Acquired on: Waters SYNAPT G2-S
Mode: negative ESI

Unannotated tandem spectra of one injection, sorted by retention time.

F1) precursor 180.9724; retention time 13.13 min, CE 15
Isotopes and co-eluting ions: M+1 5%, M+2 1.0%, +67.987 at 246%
84.0284 = 941 / 119.0506 = 882 / 154.2146 = 1000

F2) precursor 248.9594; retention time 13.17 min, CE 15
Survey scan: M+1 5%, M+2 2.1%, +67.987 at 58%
73.9128 = 623 / 92.0059 = 374 / 92.0898 = 453 / 94.9204 = 333 / 98.0658 = 415 / 100.8558 = 1000 / 108.9977 = 283 / 128.1227 = 283 / 136.1051 = 434 / 137.9388 = 396 / 145.0780 = 490 / 157.9155 = 434 / 161.9125 = 566 / 165.1636 = 283 / 178.8556 = 264 / 190.1704 = 358 / 200.8706 = 660 / 214.9185 = 283 / 225.1186 = 736 / 232.1237 = 623 / 246.0500 = 396 / 246.2583 = 283 / 246.9655 = 358

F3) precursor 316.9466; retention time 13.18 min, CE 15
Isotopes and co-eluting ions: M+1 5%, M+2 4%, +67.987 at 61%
96.9608 = 475 / 100.9266 = 375 / 112.9872 = 1000 / 211.0111 = 575 / 292.2298 = 525

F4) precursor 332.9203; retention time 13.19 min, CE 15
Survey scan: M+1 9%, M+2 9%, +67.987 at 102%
96.9611 = 183 / 112.9850 = 1000 / 146.0739 = 134 / 178.9940 = 176 / 186.0205 = 148 / 208.0767 = 162 / 231.9440 = 162 / 265.0557 = 134 / 266.1482 = 218 / 267.0280 = 99 / 268.9840 = 113 / 314.0014 = 141

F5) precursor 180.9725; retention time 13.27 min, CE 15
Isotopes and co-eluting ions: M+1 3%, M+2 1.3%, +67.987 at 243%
83.0256 = 667 / 84.0122 = 1000 / 120.0525 = 578 / 120.0561 = 656

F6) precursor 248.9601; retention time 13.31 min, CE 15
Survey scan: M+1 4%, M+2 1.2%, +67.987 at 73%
52.9025 = 485 / 69.9806 = 281 / 99.8869 = 342 / 103.0380 = 402 / 112.9849 = 451 / 114.1327 = 329 / 127.1498 = 390 / 134.9121 = 305 / 135.8919 = 427 / 138.0602 = 512 / 145.0094 = 317 / 156.1623 = 476 / 174.1464 = 378 / 176.8690 = 366 / 181.0700 = 792 / 182.0348 = 415 / 191.1692 = 281 / 192.8477 = 317 / 195.9752 = 354 / 206.1301 = 476 / 209.8129 = 683 / 210.9886 = 1000 / 212.2288 = 415 / 215.2137 = 537 / 219.0665 = 293 / 221.9459 = 476 / 243.2116 = 537 / 247.1121 = 476

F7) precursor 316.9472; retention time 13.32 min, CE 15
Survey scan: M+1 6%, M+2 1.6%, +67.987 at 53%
78.8862 = 108 / 96.9591 = 236 / 112.9860 = 1000 / 181.0483 = 128 / 184.1202 = 135 / 186.1030 = 101 / 208.9623 = 216 / 218.2567 = 108 / 244.0681 = 209

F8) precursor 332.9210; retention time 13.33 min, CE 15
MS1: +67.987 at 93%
112.9829 = 547 / 119.8325 = 274 / 146.8859 = 331 / 188.0849 = 274 / 198.0459 = 216 / 225.0427 = 202 / 253.1089 = 331 / 260.0285 = 461 / 294.1320 = 887 / 294.1385 = 1000

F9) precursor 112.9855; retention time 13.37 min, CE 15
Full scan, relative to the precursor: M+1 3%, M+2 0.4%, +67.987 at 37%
54.0205 = 362 / 62.0247 = 340 / 70.9491 = 809 / 72.0862 = 808 / 82.9289 = 381 / 90.1205 = 1000 / 102.0667 = 638 / 103.1252 = 468 / 107.0171 = 638

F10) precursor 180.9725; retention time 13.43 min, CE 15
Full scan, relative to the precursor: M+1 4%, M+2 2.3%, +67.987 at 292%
132.9292 = 1000 / 136.9235 = 756 / 150.9166 = 955 / 166.8656 = 909

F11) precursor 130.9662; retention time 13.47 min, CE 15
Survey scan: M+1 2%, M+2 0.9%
55.2731 = 1000 / 95.3921 = 682

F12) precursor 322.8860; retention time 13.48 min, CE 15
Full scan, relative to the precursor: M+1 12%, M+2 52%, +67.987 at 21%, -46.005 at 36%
76.9488 = 95 / 86.9389 = 64 / 102.9693 = 77 / 117.9365 = 112 / 119.0478 = 95 / 125.8990 = 78 / 130.9649 = 321 / 133.9645 = 88 / 136.9235 = 95 / 145.8782 = 88 / 151.9013 = 132 / 159.8903 = 68 / 173.8749 = 64 / 174.9543 = 307 / 174.9605 = 412 / 183.0130 = 828 / 185.0083 = 70 / 190.8819 = 91 / 197.0289 = 1000 / 197.2350 = 81 / 206.8268 = 122 / 213.8354 = 64 / 216.8382 = 105 / 220.8912 = 64 / 225.8748 = 78 / 234.8690 = 152 / 249.8574 = 132 / 306.8001 = 142

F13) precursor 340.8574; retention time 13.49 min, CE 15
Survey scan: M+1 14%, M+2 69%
85.9442 = 537 / 100.9565 = 513 / 102.9315 = 451 / 104.9299 = 744 / 127.0151 = 949 / 132.9027 = 410 / 136.9108 = 505 / 145.8660 = 436 / 146.9365 = 615 / 150.9163 = 487 / 151.8642 = 795 / 161.9063 = 667 / 166.9127 = 615 / 167.8913 = 461 / 184.0149 = 359 / 206.8501 = 436 / 206.8755 = 359 / 210.8693 = 615 / 216.8258 = 564 / 221.8824 = 564 / 223.9256 = 461 / 234.8190 = 436 / 251.9902 = 692 / 252.8124 = 487 / 273.0307 = 385 / 297.1473 = 1000

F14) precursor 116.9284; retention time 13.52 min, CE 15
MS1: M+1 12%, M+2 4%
99.9251 = 1000 / 100.9261 = 129 / 101.9219 = 66 / 102.0820 = 59 / 116.9289 = 371

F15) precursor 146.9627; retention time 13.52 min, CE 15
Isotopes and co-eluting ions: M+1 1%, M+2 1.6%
69.7767 = 1000 / 99.9237 = 694

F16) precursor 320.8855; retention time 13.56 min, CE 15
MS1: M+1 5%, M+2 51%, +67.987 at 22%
99.9258 = 663 / 109.0530 = 283 / 116.9198 = 194 / 127.0472 = 254 / 132.8988 = 214 / 134.8923 = 182 / 146.8664 = 173 / 159.8951 = 224 / 160.8445 = 214 / 165.8664 = 194 / 178.1855 = 296 / 181.9169 = 377 / 183.0116 = 296 / 199.8497 = 1000 / 201.8799 = 337 / 208.8225 = 408 / 209.8301 = 449 / 214.8712 = 194 / 217.8712 = 194 / 225.8421 = 224 / 246.2495 = 459 / 266.7921 = 214 / 268.7907 = 306 / 284.8065 = 265 / 285.7845 = 224 / 287.7782 = 439 / 293.0045 = 235 / 303.7857 = 224

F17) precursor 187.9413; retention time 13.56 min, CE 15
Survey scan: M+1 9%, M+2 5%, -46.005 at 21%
99.9261 = 768 / 107.0433 = 1000 / 111.0106 = 535 / 127.8691 = 582 / 143.8639 = 326 / 160.8378 = 558 / 168.8629 = 372 / 168.8708 = 791

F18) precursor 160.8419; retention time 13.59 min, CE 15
77.5733 = 1000 / 116.9302 = 523 / 119.9067 = 432 / 144.8981 = 432

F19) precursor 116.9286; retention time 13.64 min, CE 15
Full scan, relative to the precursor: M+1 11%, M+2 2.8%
50.0182 = 421 / 51.9543 = 456 / 51.9900 = 631 / 99.9242 = 386 / 103.1080 = 1000 / 116.9273 = 579

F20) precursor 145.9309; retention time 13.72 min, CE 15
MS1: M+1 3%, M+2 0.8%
66.0483 = 1000 / 80.0449 = 648 / 102.1049 = 777 / 120.0643 = 486

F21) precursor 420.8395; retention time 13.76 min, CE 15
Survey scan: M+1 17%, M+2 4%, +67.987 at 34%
102.9499 = 578 / 130.8894 = 459 / 146.9396 = 354 / 149.9065 = 757 / 150.9135 = 212 / 151.9232 = 207 / 172.8623 = 272 / 173.9864 = 110 / 174.8763 = 253 / 189.0185 = 134 / 202.8377 = 122 / 204.8344 = 268 / 206.8469 = 420 / 206.8517 = 1000 / 207.8822 = 403 / 218.8681 = 585 / 220.8401 = 207 / 222.8459 = 380 / 225.8124 = 98 / 243.8770 = 122 / 249.8496 = 110 / 250.8421 = 492 / 281.7970 = 114 / 284.8110 = 132 / 284.8191 = 120 / 292.8322 = 98 / 294.8264 = 142 / 352.8550 = 248

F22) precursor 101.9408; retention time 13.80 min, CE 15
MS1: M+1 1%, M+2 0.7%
87.5301 = 1000

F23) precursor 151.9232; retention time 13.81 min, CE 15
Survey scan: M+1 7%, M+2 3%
132.9014 = 1000

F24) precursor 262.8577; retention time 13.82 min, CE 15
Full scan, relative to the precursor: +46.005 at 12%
130.8854 = 383 / 145.0634 = 724 / 155.8612 = 404 / 159.8920 = 1000 / 175.8513 = 340 / 204.8545 = 404 / 207.8579 = 426 / 209.8579 = 426 / 209.8681 = 468 / 217.8201 = 575 / 220.1470 = 426 / 225.8667 = 340 / 226.8685 = 404 / 227.8500 = 319 / 229.8479 = 340 / 233.0623 = 404 / 247.1191 = 298 / 250.1855 = 340

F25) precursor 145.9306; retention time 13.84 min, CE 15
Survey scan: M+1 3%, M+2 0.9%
52.5215 = 486 / 74.4440 = 1000 / 78.3518 = 410

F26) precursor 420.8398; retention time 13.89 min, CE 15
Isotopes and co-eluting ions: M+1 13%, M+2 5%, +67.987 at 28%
100.9320 = 254 / 102.9492 = 572 / 128.8732 = 188 / 130.8881 = 295 / 131.8980 = 185 / 131.9098 = 150 / 146.9371 = 587 / 149.9072 = 1000 / 150.9183 = 243 / 174.8800 = 901 / 187.9308 = 156 / 190.9309 = 150 / 194.9040 = 353 / 206.8497 = 937 / 212.0001 = 254 / 216.8364 = 156 / 217.8453 = 139 / 218.8451 = 173 / 218.8676 = 647 / 222.8454 = 393 / 224.8445 = 139 / 234.8634 = 214 / 248.8445 = 133 / 250.8328 = 139 / 250.8396 = 345 / 294.8299 = 456 / 294.8371 = 244 / 316.7768 = 260

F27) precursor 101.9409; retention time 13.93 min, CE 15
70.5792 = 1000

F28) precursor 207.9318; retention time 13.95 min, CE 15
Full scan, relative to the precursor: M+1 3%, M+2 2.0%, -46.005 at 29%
73.9477 = 471 / 90.7272 = 1000 / 144.9456 = 618 / 148.2563 = 941 / 173.8928 = 941

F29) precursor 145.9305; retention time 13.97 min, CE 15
51.0692 = 682 / 78.9089 = 682 / 91.8882 = 1000

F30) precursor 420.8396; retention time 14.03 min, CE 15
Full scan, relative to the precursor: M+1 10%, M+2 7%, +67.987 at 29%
102.9496 = 421 / 103.0442 = 219 / 130.8855 = 189 / 131.8972 = 331 / 146.9367 = 177 / 147.9388 = 232 / 148.8999 = 226 / 149.9073 = 549 / 150.9067 = 232 / 151.9239 = 1000 / 166.9099 = 213 / 174.8667 = 232 / 174.8778 = 285 / 190.9326 = 299 / 195.9114 = 485 / 204.8315 = 232 / 204.8546 = 226 / 206.8511 = 896 / 206.8581 = 360 / 218.8689 = 668 / 220.8271 = 177 / 222.8459 = 299 / 248.8447 = 244 / 250.8363 = 213 / 293.8237 = 171 / 294.8311 = 451 / 312.8369 = 177 / 388.3121 = 207

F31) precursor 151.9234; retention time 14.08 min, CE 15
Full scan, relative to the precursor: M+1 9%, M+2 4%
86.6851 = 1000

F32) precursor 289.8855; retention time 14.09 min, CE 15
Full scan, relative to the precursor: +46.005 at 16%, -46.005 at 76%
76.9698 = 215 / 102.9670 = 124 / 131.0743 = 165 / 133.9494 = 488 / 137.9373 = 438 / 147.8909 = 232 / 148.8985 = 157 / 165.9016 = 149 / 166.9053 = 149 / 208.8655 = 174 / 209.8710 = 150 / 209.8779 = 297 / 217.9091 = 190 / 225.8688 = 157 / 226.8688 = 230 / 226.8781 = 364 / 227.8525 = 1000 / 227.8740 = 190 / 244.8575 = 157 / 244.8852 = 141 / 246.8396 = 124 / 246.8605 = 182 / 270.8844 = 141

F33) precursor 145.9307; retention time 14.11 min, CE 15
101.8254 = 657 / 106.8686 = 1000 / 108.7351 = 428 / 124.1149 = 543

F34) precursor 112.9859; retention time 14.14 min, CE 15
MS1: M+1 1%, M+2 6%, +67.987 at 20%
94.1776 = 1000

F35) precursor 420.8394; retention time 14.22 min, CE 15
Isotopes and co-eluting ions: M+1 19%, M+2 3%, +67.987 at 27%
75.9264 = 165 / 107.0524 = 135 / 118.9440 = 177 / 130.8848 = 130 / 130.8900 = 234 / 146.9343 = 234 / 149.9075 = 1000 / 151.9027 = 141 / 151.9229 = 335 / 152.9223 = 224 / 153.9171 = 135 / 174.8772 = 282 / 204.8321 = 147 / 206.8532 = 229 / 206.8867 = 124 / 218.8712 = 394 / 222.8472 = 200 / 239.8999 = 229 / 251.8307 = 177 / 256.1123 = 124 / 262.8619 = 171 / 265.8741 = 165 / 282.1975 = 165 / 294.8308 = 206 / 298.7617 = 141 / 332.8200 = 159 / 356.8248 = 177 / 385.7337 = 129

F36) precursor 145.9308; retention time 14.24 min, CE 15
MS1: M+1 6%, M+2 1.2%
58.3948 = 433 / 58.7733 = 838 / 63.6035 = 406 / 67.2551 = 730 / 69.9607 = 460 / 76.2298 = 568 / 94.8119 = 703 / 119.6139 = 1000 / 121.4464 = 730

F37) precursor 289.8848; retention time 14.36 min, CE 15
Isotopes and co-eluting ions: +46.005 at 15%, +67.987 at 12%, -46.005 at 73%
88.9343 = 556 / 130.9677 = 822 / 145.8934 = 1000 / 147.8929 = 578 / 159.8927 = 689 / 165.9028 = 443 / 207.8559 = 443 / 208.8674 = 311 / 209.8753 = 1000 / 211.8653 = 645 / 225.8662 = 311 / 226.8283 = 444 / 226.8716 = 867 / 227.8474 = 326 / 227.8557 = 478 / 227.8858 = 778 / 229.8250 = 333 / 229.8441 = 422 / 229.8709 = 355 / 244.8830 = 400 / 245.8551 = 378 / 273.3143 = 333

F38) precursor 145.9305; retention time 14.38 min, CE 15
82.1006 = 880 / 114.6453 = 1000

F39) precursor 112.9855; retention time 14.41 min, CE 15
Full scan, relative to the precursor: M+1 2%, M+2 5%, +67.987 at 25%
99.9266 = 1000

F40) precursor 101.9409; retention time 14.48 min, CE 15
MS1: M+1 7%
50.3152 = 1000

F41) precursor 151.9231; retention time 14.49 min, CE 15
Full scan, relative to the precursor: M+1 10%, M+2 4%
148.9003 = 1000

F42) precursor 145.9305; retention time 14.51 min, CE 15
87.7880 = 1000 / 105.9787 = 380 / 119.4148 = 660 / 126.5939 = 520 / 132.3455 = 500

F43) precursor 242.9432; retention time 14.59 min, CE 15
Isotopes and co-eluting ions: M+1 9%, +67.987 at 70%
78.9560 = 652 / 86.9757 = 593 / 102.9714 = 848 / 122.0375 = 852 / 134.9264 = 889 / 146.9595 = 556 / 151.8984 = 704 / 162.8920 = 704 / 205.8265 = 593 / 224.8631 = 1000 / 224.8717 = 963 / 226.8764 = 704 / 227.8667 = 889

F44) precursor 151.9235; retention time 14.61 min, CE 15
77.1843 = 1000

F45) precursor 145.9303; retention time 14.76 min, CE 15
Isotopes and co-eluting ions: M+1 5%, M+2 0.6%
53.4592 = 613 / 68.3718 = 742 / 79.4094 = 1000 / 96.0013 = 866

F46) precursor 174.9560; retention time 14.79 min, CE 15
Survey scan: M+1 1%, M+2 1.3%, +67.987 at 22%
130.9686 = 1000

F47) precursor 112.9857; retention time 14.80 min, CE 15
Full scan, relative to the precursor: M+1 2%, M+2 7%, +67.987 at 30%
99.9273 = 1000

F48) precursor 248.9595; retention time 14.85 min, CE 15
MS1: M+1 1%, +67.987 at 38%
116.0357 = 366 / 152.9181 = 512 / 158.9416 = 1000 / 165.9026 = 537 / 187.1865 = 488 / 229.8459 = 634 / 232.8916 = 439

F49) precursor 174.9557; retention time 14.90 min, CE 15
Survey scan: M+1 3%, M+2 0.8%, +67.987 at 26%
86.9784 = 312 / 100.9677 = 688 / 104.8748 = 590 / 130.9651 = 820 / 134.0023 = 1000 / 143.8963 = 262 / 146.9628 = 243

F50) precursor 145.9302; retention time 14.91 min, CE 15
69.7425 = 1000

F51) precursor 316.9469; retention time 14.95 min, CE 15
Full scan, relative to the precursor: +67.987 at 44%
111.9345 = 247 / 134.0372 = 160 / 136.9228 = 136 / 141.9269 = 120 / 165.9035 = 343 / 171.8162 = 144 / 206.8800 = 343 / 208.8641 = 144 / 226.8777 = 152 / 228.8931 = 1000 / 229.8759 = 168 / 246.8869 = 295 / 272.8810 = 94 / 272.8880 = 169

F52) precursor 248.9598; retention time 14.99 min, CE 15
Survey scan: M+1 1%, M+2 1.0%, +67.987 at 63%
73.1878 = 473 / 77.5232 = 297 / 135.9176 = 1000 / 148.9005 = 203 / 152.9172 = 487
